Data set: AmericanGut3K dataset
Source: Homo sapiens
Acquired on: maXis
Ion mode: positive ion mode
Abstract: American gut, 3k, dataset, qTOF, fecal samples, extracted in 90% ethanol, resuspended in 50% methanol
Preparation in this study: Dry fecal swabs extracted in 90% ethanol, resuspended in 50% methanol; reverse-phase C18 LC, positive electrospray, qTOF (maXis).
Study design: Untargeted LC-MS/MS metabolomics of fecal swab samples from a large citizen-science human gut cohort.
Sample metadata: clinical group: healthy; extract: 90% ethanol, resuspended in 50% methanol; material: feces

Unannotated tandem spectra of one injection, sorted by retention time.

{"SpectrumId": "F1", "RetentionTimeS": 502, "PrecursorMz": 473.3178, "Mz": [249.067, 250.068, 305.130, 306.135, 361.194, 362.200, 417.254, 418.260, 471.335, 473.313], "abundance": [48, 8, 44, 14, 91, 25, 63, 21, 21, 100]}

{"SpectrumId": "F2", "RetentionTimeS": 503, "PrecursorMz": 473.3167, "Mz": [249.070, 250.070, 305.132, 306.126, 361.192, 362.195, 417.255, 418.258, 471.330, 473.320], "abundance": [47, 11, 34, 17, 100, 18, 54, 14, 19, 99]}

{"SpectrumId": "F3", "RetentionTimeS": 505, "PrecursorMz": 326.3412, "Mz": [88.044, 95.087, 151.149, 252.990, 284.254, 284.295, 285.297, 286.311, 324.319, 326.343], "abundance": [4, 4, 4, 3, 3, 17, 12, 5, 8, 100]}

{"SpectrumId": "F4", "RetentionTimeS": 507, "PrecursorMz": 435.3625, "Mz": [87.046, 98.983, 99.992, 116.992, 166.986, 191.103, 238.826, 282.106, 406.219, 433.293], "abundance": [7, 100, 6, 11, 7, 10, 7, 6, 6, 14]}

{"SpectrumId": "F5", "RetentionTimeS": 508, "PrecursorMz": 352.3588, "Mz": [83.073, 86.102, 100.075, 121.063, 203.114, 219.876, 290.892, 310.348, 350.341, 352.354], "abundance": [10, 11, 11, 11, 9, 7, 11, 11, 15, 100]}

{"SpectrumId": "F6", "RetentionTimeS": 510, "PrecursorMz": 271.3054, "Mz": [85.103, 86.101, 107.089, 158.160, 197.113, 265.949, 269.339], "abundance": [47, 72, 100, 68, 66, 45, 66]}

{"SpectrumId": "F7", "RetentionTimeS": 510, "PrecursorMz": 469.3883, "Mz": [170.158, 200.168, 303.298, 396.466, 466.512, 466.538, 467.245, 467.335, 467.532, 469.386], "abundance": [11, 8, 9, 9, 9, 11, 12, 11, 19, 100]}

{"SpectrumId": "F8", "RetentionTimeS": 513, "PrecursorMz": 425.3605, "Mz": [86.096, 125.064, 165.094, 176.080, 199.199, 247.982, 363.310, 385.738, 423.312, 425.360], "abundance": [3, 4, 6, 3, 2, 2, 2, 3, 4, 100]}

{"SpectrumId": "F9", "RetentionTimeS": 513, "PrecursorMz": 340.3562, "Mz": [88.074, 177.151, 179.181, 254.286, 256.111, 293.193, 317.147, 321.316, 338.341, 340.359], "abundance": [10, 3, 4, 3, 3, 4, 3, 3, 13, 100]}

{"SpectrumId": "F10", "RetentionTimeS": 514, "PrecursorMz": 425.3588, "Mz": [89.060, 125.058, 140.068, 153.065, 168.055, 177.159, 181.008, 205.159, 205.202, 425.362], "abundance": [3, 4, 3, 4, 4, 4, 3, 4, 6, 100]}

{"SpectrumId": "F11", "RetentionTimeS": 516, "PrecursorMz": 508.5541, "Mz": [227.201, 256.261, 258.269, 285.867, 311.293, 339.248, 381.334, 493.413, 495.867, 506.347], "abundance": [80, 100, 63, 75, 88, 80, 65, 59, 73, 94]}

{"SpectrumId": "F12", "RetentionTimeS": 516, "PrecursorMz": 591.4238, "Mz": [99.079, 173.116, 175.131, 227.203, 310.312, 311.292, 588.383, 588.902, 589.383, 591.425], "abundance": [13, 12, 11, 23, 25, 14, 26, 16, 34, 100]}

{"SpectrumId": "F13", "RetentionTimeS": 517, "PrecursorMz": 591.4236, "Mz": [117.092, 227.204, 310.310, 311.288, 339.325, 588.386, 588.519, 588.888, 589.387, 591.422], "abundance": [25, 33, 46, 18, 23, 53, 16, 40, 43, 100]}

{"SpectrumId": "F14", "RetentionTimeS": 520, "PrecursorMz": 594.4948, "Mz": [87.045, 157.121, 173.157, 283.263, 310.309, 339.326, 340.326, 577.472, 591.427, 594.500], "abundance": [12, 10, 15, 10, 29, 100, 35, 21, 11, 14]}

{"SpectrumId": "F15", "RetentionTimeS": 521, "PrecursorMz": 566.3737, "Mz": [227.199, 282.277, 299.296, 301.190, 310.313, 327.337, 357.876, 419.415, 563.348, 566.371], "abundance": [67, 44, 19, 14, 19, 28, 16, 16, 17, 100]}

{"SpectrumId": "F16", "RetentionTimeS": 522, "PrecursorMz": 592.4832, "Mz": [115.111, 117.088, 173.155, 199.169, 227.200, 228.199, 233.172, 310.308, 311.297, 339.322], "abundance": [39, 84, 22, 85, 100, 30, 20, 60, 42, 27]}

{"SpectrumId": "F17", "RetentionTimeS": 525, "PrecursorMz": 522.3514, "Mz": [123.115, 162.106, 165.089, 190.905, 227.200, 235.162, 299.053, 432.692, 495.796, 520.544], "abundance": [53, 53, 74, 63, 100, 56, 60, 53, 49, 79]}

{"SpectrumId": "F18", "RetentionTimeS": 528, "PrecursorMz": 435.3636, "Mz": [98.984, 116.992, 180.985, 194.995, 196.974, 197.011, 213.006, 247.016, 267.162, 433.295], "abundance": [100, 16, 5, 12, 6, 6, 8, 8, 8, 13]}

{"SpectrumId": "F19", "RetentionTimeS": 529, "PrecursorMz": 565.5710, "Mz": [264.271, 281.290, 282.278, 283.285, 299.303, 310.306, 311.320, 327.336, 562.331, 565.563], "abundance": [21, 27, 100, 25, 14, 72, 21, 29, 17, 61]}

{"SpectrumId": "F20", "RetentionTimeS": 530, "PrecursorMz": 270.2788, "Mz": [104.065, 213.129, 226.255, 270.281], "abundance": [8, 8, 7, 100]}

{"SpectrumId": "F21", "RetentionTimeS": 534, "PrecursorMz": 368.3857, "Mz": [127.129, 132.100, 242.283, 285.009, 294.146, 352.316, 355.066, 366.368, 368.389], "abundance": [13, 7, 7, 7, 7, 7, 5, 7, 100]}

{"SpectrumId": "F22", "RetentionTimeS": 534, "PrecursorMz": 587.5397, "Mz": [87.045, 99.081, 131.084, 204.159, 292.207, 299.167, 584.447, 585.434, 585.484, 587.547], "abundance": [18, 9, 10, 15, 8, 7, 11, 21, 49, 100]}

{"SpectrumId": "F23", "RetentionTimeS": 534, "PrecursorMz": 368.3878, "Mz": [95.085, 114.091, 144.131, 167.183, 180.054, 221.224, 225.081, 226.210, 366.347, 368.390], "abundance": [7, 8, 7, 10, 9, 5, 16, 5, 6, 100]}

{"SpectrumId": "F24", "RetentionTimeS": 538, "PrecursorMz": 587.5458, "Mz": [83.083, 87.047, 97.065, 155.105, 175.130, 549.552, 568.528, 585.404, 585.470, 587.549], "abundance": [7, 8, 7, 9, 10, 8, 12, 8, 17, 100]}

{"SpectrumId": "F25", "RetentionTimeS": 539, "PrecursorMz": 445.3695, "Mz": [121.100, 181.157, 206.125, 263.241, 289.300, 399.239, 399.268, 427.360, 443.340, 445.364], "abundance": [14, 13, 14, 17, 29, 21, 21, 20, 100, 36]}

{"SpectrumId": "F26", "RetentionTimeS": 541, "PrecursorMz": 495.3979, "Mz": [98.985, 198.912, 267.174, 268.171, 309.222, 435.362, 436.356, 457.340, 478.468, 493.251], "abundance": [100, 6, 9, 6, 6, 26, 6, 9, 8, 7]}

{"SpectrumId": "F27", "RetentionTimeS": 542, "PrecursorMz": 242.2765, "Mz": [85.101, 95.086, 122.101, 201.152], "abundance": [100, 19, 23, 20]}

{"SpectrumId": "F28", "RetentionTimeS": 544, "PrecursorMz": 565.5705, "Mz": [281.291, 282.280, 283.282, 284.284, 299.300, 309.327, 310.310, 311.313, 327.336, 565.564], "abundance": [18, 96, 17, 5, 12, 11, 100, 21, 19, 86]}

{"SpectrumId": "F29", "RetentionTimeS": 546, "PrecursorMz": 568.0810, "Mz": [281.295, 282.279, 283.280, 299.306, 309.327, 310.311, 311.312, 327.336, 565.566, 566.569], "abundance": [17, 100, 29, 15, 12, 100, 27, 20, 89, 38]}

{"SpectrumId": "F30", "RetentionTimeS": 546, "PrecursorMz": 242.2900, "Mz": [85.100, 123.881, 141.100, 207.132, 225.164, 232.895], "abundance": [100, 28, 28, 11, 30, 30]}

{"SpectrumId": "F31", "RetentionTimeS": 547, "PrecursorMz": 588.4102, "Mz": [117.090, 169.194, 174.052, 177.158, 186.120, 221.930, 311.182, 371.233, 393.371, 456.350], "abundance": [100, 37, 38, 39, 44, 41, 36, 36, 37, 35]}

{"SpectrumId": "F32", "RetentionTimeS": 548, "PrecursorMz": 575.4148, "Mz": [87.043, 108.089, 117.091, 118.096, 175.131, 186.125, 204.151, 291.215, 573.354, 575.415], "abundance": [19, 15, 100, 16, 26, 23, 19, 35, 38, 23]}

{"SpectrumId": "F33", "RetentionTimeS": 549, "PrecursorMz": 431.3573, "Mz": [98.984, 151.082, 165.056, 165.091, 167.071, 189.089, 415.300, 429.284, 429.391, 431.351], "abundance": [100, 19, 12, 34, 50, 12, 11, 29, 12, 66]}

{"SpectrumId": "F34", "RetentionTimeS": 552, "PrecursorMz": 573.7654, "Mz": [81.030, 108.093, 117.090, 175.126, 227.200, 228.203, 233.170, 282.285, 570.440, 571.415], "abundance": [15, 13, 32, 18, 100, 12, 27, 12, 13, 22]}

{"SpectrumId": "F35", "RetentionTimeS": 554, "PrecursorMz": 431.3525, "Mz": [98.984, 116.996, 165.092, 167.068, 191.111, 207.100, 219.140, 429.283, 429.372, 431.354], "abundance": [90, 10, 63, 44, 10, 15, 12, 33, 73, 100]}

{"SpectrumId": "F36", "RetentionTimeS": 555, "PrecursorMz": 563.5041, "Mz": [281.292, 282.279, 299.305, 300.305, 309.325, 310.311, 311.312, 327.332, 560.391, 561.324], "abundance": [12, 80, 18, 8, 10, 100, 19, 13, 9, 20]}

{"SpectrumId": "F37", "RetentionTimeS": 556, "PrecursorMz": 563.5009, "Mz": [281.294, 282.279, 283.285, 309.328, 310.309, 311.314, 327.338, 328.335, 560.384, 561.327], "abundance": [17, 100, 10, 10, 69, 10, 17, 9, 11, 49]}

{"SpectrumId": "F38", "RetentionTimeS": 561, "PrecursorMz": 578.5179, "Mz": [95.088, 149.131, 244.178, 297.243, 310.304, 561.506, 575.385, 575.477, 576.422, 578.516], "abundance": [11, 14, 11, 23, 13, 16, 24, 10, 13, 100]}

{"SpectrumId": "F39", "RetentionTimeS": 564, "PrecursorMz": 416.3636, "Mz": [81.069, 149.103, 150.066, 151.075, 152.080, 191.109, 373.207, 381.939, 414.396, 416.360], "abundance": [10, 10, 39, 61, 28, 55, 10, 9, 9, 100]}

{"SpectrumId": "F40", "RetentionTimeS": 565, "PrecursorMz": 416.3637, "Mz": [119.090, 135.081, 137.059, 149.096, 150.069, 151.074, 177.166, 191.104, 192.107, 416.368], "abundance": [4, 5, 6, 4, 18, 68, 5, 7, 4, 100]}

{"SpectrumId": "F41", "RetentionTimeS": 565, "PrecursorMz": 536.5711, "Mz": [214.215, 262.254, 281.290, 282.280, 283.243, 334.271, 475.652, 518.494, 534.367, 536.575], "abundance": [11, 26, 15, 60, 14, 11, 11, 28, 11, 100]}

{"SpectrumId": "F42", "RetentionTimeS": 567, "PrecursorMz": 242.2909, "Mz": [85.100], "abundance": [100]}

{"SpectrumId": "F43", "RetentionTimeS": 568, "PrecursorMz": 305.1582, "Mz": [80.050, 117.089, 206.095, 229.282, 305.159], "abundance": [26, 7, 11, 20, 100]}

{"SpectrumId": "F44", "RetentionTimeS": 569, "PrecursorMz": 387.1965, "Mz": [159.122, 190.840, 294.934, 316.975, 341.195, 372.232, 385.253, 385.301, 385.359, 387.201], "abundance": [7, 10, 9, 8, 27, 8, 36, 12, 14, 100]}

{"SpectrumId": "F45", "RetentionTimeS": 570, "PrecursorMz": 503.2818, "Mz": [107.963, 133.086, 213.165, 311.294, 399.244, 457.274, 501.107, 501.309, 501.349, 503.279], "abundance": [9, 9, 9, 10, 9, 15, 11, 13, 11, 100]}

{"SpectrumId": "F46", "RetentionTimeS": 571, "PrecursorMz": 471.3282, "Mz": [89.061, 135.116, 171.021, 251.049, 255.214, 275.118, 363.178, 425.294, 468.549, 471.327], "abundance": [12, 5, 6, 7, 5, 6, 6, 5, 8, 100]}

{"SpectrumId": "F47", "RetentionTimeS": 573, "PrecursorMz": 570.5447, "Mz": [109.099, 266.283, 284.292, 302.306, 534.528, 551.507, 552.522, 553.543, 567.587, 570.551], "abundance": [18, 39, 52, 21, 42, 73, 73, 53, 19, 100]}

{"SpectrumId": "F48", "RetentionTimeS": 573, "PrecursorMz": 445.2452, "Mz": [143.079, 183.059, 245.081, 327.011, 342.203, 399.249, 417.375, 443.301, 443.337, 445.239], "abundance": [11, 6, 8, 7, 6, 14, 9, 21, 30, 100]}

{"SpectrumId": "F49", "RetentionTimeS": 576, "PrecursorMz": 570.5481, "Mz": [227.200, 266.284, 284.295, 311.320, 535.521, 551.515, 552.535, 553.524, 553.553, 570.543], "abundance": [9, 19, 36, 9, 11, 24, 41, 9, 9, 100]}

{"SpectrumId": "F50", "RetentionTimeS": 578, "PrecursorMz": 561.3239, "Mz": [270.243, 281.266, 282.280, 327.342, 457.277, 544.508, 559.382, 559.433, 559.517, 561.325], "abundance": [11, 11, 19, 14, 11, 12, 82, 19, 23, 100]}

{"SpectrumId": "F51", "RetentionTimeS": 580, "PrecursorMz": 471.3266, "Mz": [93.072, 273.100, 279.726, 321.274, 345.169, 423.333, 468.425, 469.284, 469.528, 471.331], "abundance": [8, 7, 8, 6, 6, 9, 8, 6, 7, 100]}

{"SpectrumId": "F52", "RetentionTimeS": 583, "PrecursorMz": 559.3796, "Mz": [88.043, 124.088, 185.186, 322.723, 427.236, 515.388, 556.383, 557.376, 557.477, 559.378], "abundance": [11, 21, 11, 11, 10, 14, 15, 23, 19, 100]}

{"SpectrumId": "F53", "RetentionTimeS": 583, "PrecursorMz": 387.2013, "Mz": [81.030, 163.146, 189.003, 230.200, 339.344, 341.201, 342.726, 385.250, 385.282, 387.199], "abundance": [10, 6, 6, 5, 5, 16, 5, 18, 11, 100]}

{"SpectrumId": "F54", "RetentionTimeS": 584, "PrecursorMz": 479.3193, "Mz": [87.042, 98.985, 124.916, 267.175, 310.074, 311.133, 441.356, 476.214, 477.318, 479.323], "abundance": [13, 49, 9, 6, 8, 14, 8, 9, 7, 100]}

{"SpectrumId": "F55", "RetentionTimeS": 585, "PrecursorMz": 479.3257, "Mz": [98.985, 116.993, 224.979, 242.964, 293.005, 435.362, 436.365, 476.301, 477.291, 479.323], "abundance": [44, 10, 6, 6, 7, 16, 11, 8, 10, 100]}

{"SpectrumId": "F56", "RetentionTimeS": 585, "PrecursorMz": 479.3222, "Mz": [98.983, 124.940, 311.134, 365.163, 435.242, 436.369, 451.084, 459.290, 477.299, 479.322], "abundance": [41, 8, 7, 6, 6, 15, 8, 7, 6, 100]}

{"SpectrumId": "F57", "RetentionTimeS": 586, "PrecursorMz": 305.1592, "Mz": [80.050, 113.057, 193.928, 205.997, 211.925, 225.285, 233.923, 271.908, 303.133, 305.158], "abundance": [11, 9, 11, 12, 23, 13, 13, 13, 29, 100]}

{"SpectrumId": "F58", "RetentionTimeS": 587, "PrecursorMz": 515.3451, "Mz": [80.050, 144.082, 145.084, 161.110, 190.886, 271.252, 345.231, 469.316, 470.363, 479.330], "abundance": [47, 100, 60, 71, 55, 41, 41, 83, 41, 48]}

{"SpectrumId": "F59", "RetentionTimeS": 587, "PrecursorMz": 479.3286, "Mz": [98.982, 267.176, 267.213, 283.176, 311.131, 312.133, 420.158, 420.244, 459.278, 479.323], "abundance": [33, 12, 7, 10, 7, 7, 9, 7, 11, 100]}

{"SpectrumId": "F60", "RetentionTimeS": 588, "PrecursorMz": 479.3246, "Mz": [98.982, 127.149, 144.108, 284.801, 293.095, 359.121, 464.287, 477.276, 477.314, 479.325], "abundance": [17, 8, 8, 8, 10, 10, 14, 9, 11, 100]}

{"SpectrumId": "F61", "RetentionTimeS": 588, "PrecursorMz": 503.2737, "Mz": [246.231, 399.244, 457.280, 458.280, 487.276, 495.830, 500.349, 501.308, 501.360, 503.280], "abundance": [7, 7, 6, 10, 9, 9, 7, 15, 12, 100]}

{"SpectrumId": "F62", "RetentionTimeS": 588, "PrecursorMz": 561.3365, "Mz": [107.084, 118.084, 204.993, 399.230, 515.321, 527.214, 558.435, 559.333, 559.382, 559.515], "abundance": [9, 7, 8, 7, 30, 8, 9, 21, 100, 34]}

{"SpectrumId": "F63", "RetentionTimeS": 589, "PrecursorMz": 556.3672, "Mz": [87.043, 89.058, 297.089, 515.317, 538.515, 553.359, 553.850, 554.368, 554.423, 556.363], "abundance": [42, 25, 25, 38, 29, 25, 37, 35, 100, 36]}

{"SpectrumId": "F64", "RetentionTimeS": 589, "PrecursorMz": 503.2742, "Mz": [106.971, 121.031, 456.322, 457.256, 458.281, 461.366, 500.269, 500.509, 501.335, 501.372], "abundance": [42, 54, 69, 42, 48, 42, 45, 49, 51, 100]}

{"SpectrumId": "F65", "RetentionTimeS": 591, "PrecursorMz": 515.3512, "Mz": [204.065, 252.879, 284.186, 375.802, 411.270, 469.310, 510.340, 512.378, 513.354, 515.350], "abundance": [8, 9, 10, 8, 11, 15, 8, 10, 9, 100]}

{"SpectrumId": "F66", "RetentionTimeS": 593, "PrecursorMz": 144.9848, "Mz": [85.040, 117.980, 121.966, 131.962, 144.984], "abundance": [3, 4, 100, 21, 13]}

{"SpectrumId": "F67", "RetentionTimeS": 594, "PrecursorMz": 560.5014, "Mz": [124.087, 140.080, 158.968, 175.133, 204.058, 220.946, 279.235, 514.238, 515.309, 560.506], "abundance": [15, 10, 11, 9, 10, 10, 15, 11, 9, 100]}

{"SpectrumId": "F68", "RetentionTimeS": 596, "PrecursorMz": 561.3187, "Mz": [158.960, 226.956, 264.268, 515.328, 516.311, 546.547, 558.890, 559.284, 559.381, 559.513], "abundance": [13, 8, 51, 13, 8, 8, 8, 8, 100, 24]}

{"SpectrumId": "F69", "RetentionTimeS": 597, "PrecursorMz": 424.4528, "Mz": [172.174, 195.123, 267.891, 377.318, 380.445, 405.296, 419.720, 422.179, 422.226, 424.453], "abundance": [11, 4, 4, 5, 6, 4, 8, 5, 4, 100]}

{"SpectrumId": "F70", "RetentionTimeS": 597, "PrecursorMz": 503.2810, "Mz": [150.127, 237.148, 280.264, 399.252, 457.277, 457.308, 458.282, 500.442, 501.352, 503.282], "abundance": [4, 4, 5, 5, 10, 6, 11, 6, 8, 100]}

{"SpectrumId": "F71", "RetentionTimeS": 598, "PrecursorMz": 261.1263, "Mz": [189.081, 217.163, 218.170, 220.868, 245.151], "abundance": [93, 100, 59, 100, 86]}

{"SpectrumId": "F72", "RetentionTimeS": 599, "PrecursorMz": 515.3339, "Mz": [156.092, 188.905, 283.261, 287.159, 318.790, 336.799, 385.254, 408.777, 467.885, 513.344], "abundance": [77, 62, 44, 46, 67, 74, 56, 46, 100, 82]}

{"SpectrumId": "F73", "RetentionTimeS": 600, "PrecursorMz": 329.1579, "Mz": [90.976, 114.135, 225.104, 235.892, 239.235, 259.125, 282.279, 288.054, 312.321, 329.156], "abundance": [8, 5, 6, 7, 6, 6, 7, 6, 7, 100]}

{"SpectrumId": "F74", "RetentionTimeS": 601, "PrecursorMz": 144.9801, "Mz": [80.937, 85.041, 121.966, 131.959, 144.982], "abundance": [4, 4, 100, 14, 41]}

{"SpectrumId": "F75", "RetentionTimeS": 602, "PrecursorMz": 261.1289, "Mz": [90.977, 138.097, 189.090, 217.166, 228.887, 236.102, 259.288, 261.132], "abundance": [7, 5, 8, 5, 7, 4, 6, 100]}

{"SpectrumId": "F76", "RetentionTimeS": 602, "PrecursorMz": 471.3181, "Mz": [87.039, 90.977, 133.085, 151.107, 175.067, 197.844, 230.251, 270.978, 423.340, 469.239], "abundance": [72, 83, 69, 83, 86, 100, 72, 67, 83, 86]}

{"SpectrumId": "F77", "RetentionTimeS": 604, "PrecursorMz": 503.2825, "Mz": [140.908, 186.088, 233.124, 235.903, 315.183, 370.045, 457.244, 457.280, 501.345, 503.283], "abundance": [7, 7, 9, 7, 6, 8, 12, 23, 11, 100]}

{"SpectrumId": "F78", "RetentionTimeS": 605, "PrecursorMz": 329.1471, "Mz": [149.132, 214.966, 229.189, 238.970, 240.872, 284.822, 287.912, 309.693, 326.371, 327.299], "abundance": [100, 56, 88, 71, 79, 97, 100, 65, 85, 77]}

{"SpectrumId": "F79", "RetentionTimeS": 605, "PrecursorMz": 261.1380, "Mz": [80.947, 147.081, 161.101, 236.874, 238.881, 258.982], "abundance": [86, 97, 77, 57, 100, 46]}

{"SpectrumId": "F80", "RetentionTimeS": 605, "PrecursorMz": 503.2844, "Mz": [90.979, 130.968, 136.978, 296.971, 383.124, 457.277, 458.282, 464.981, 501.345, 503.283], "abundance": [4, 4, 5, 4, 4, 16, 4, 6, 6, 100]}

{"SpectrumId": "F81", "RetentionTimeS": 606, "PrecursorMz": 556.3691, "Mz": [85.109, 87.047, 226.897, 299.062, 553.209, 553.346, 553.845, 554.384, 554.422, 556.363], "abundance": [26, 45, 26, 24, 26, 85, 31, 31, 100, 28]}

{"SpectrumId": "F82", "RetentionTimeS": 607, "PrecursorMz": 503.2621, "Mz": [167.068, 186.096, 262.170, 291.215, 399.272, 400.242, 485.444, 500.447, 501.047, 501.332], "abundance": [36, 56, 27, 26, 36, 29, 27, 48, 31, 100]}

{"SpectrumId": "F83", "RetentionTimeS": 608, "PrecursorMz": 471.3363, "Mz": [86.104, 87.046, 231.247, 383.799, 400.033, 423.318, 424.352, 431.025, 468.378, 469.011], "abundance": [66, 71, 66, 71, 100, 71, 93, 95, 66, 76]}

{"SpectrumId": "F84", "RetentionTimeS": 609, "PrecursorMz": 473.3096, "Mz": [139.999, 190.077, 249.182, 402.143, 427.262, 470.363, 470.784, 471.328], "abundance": [4, 4, 4, 3, 5, 3, 3, 100]}

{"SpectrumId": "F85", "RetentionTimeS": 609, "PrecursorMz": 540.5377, "Mz": [239.110, 281.303, 282.274, 284.298, 522.524, 537.264, 537.541, 538.523, 538.839, 540.532], "abundance": [11, 11, 15, 52, 99, 17, 22, 11, 12, 100]}

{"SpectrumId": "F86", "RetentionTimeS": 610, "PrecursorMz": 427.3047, "Mz": [90.980, 99.117, 143.107, 165.076, 167.072, 173.088, 173.128, 179.131, 377.262, 427.305], "abundance": [8, 9, 7, 8, 8, 6, 9, 8, 7, 100]}

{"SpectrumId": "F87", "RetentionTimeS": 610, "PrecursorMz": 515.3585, "Mz": [96.045, 177.034, 357.189, 379.302, 445.310, 482.382, 495.827, 512.851, 513.421, 515.351], "abundance": [9, 9, 6, 7, 5, 6, 6, 8, 5, 100]}

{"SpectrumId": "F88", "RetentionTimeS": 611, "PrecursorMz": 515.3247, "Mz": [124.047, 125.116, 256.271, 344.220, 373.210, 381.796, 450.990, 512.374, 512.419, 513.513], "abundance": [100, 95, 70, 46, 49, 70, 49, 65, 73, 78]}

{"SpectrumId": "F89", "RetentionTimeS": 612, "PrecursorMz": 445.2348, "Mz": [183.028, 307.051, 378.987, 399.238, 400.227, 443.254, 443.296, 443.327], "abundance": [30, 36, 24, 34, 20, 40, 95, 100]}

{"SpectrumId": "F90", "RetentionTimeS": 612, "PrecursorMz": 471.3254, "Mz": [134.001, 245.104, 255.055, 274.797, 400.101, 423.336, 468.547, 469.207, 471.325], "abundance": [8, 6, 5, 6, 4, 4, 5, 5, 100]}

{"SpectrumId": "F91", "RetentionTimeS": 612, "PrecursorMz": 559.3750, "Mz": [87.042, 98.983, 124.084, 133.083, 195.106, 515.314, 556.361, 556.382, 557.374, 559.382], "abundance": [17, 5, 11, 9, 6, 16, 6, 9, 16, 100]}

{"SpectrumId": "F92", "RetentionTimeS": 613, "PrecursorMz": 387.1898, "Mz": [95.082, 135.115, 238.150, 341.193, 342.171, 357.252, 371.223, 385.267], "abundance": [32, 29, 34, 89, 33, 32, 47, 100]}

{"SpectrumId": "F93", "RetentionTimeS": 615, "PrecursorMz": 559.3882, "Mz": [87.048, 145.084, 235.153, 274.136, 327.239, 515.341, 516.980, 556.374, 557.400, 559.382], "abundance": [8, 7, 7, 7, 7, 10, 9, 12, 6, 100]}

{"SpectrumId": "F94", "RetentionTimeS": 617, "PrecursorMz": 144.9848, "Mz": [84.947, 86.091, 117.980, 121.965, 122.965, 123.964, 126.970, 131.963, 144.982], "abundance": [4, 3, 2, 100, 3, 3, 3, 10, 18]}

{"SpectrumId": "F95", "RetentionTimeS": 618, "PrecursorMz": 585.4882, "Mz": [115.964, 153.117, 235.162, 282.279, 582.372, 582.448, 582.583, 582.865, 583.370, 585.485], "abundance": [5, 6, 5, 5, 18, 6, 5, 10, 18, 100]}

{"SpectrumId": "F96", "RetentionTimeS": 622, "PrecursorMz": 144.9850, "Mz": [95.052, 107.007, 117.981, 121.966, 131.962, 144.981], "abundance": [2, 4, 3, 100, 11, 41]}

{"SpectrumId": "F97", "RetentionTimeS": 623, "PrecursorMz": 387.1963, "Mz": [123.040, 134.084, 284.210, 295.179, 329.162, 341.203, 364.240, 385.249, 385.292, 387.199], "abundance": [8, 9, 7, 6, 6, 34, 6, 37, 8, 100]}

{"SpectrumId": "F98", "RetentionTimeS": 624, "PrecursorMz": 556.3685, "Mz": [87.030, 87.045, 133.087, 164.098, 227.213, 299.059, 429.297, 553.351, 554.361, 554.424], "abundance": [49, 75, 70, 51, 55, 81, 52, 81, 59, 100]}

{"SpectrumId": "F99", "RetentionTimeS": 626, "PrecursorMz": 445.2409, "Mz": [106.962, 107.967, 125.133, 158.966, 163.072, 298.085, 341.190, 443.296, 443.344, 445.242], "abundance": [6, 8, 6, 5, 5, 5, 9, 16, 19, 100]}

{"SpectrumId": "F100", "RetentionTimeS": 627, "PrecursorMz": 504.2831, "Mz": [75.069, 303.150, 380.311, 439.399, 457.276, 458.267, 485.394, 501.296, 501.338, 504.278], "abundance": [19, 23, 25, 23, 73, 49, 27, 20, 64, 100]}
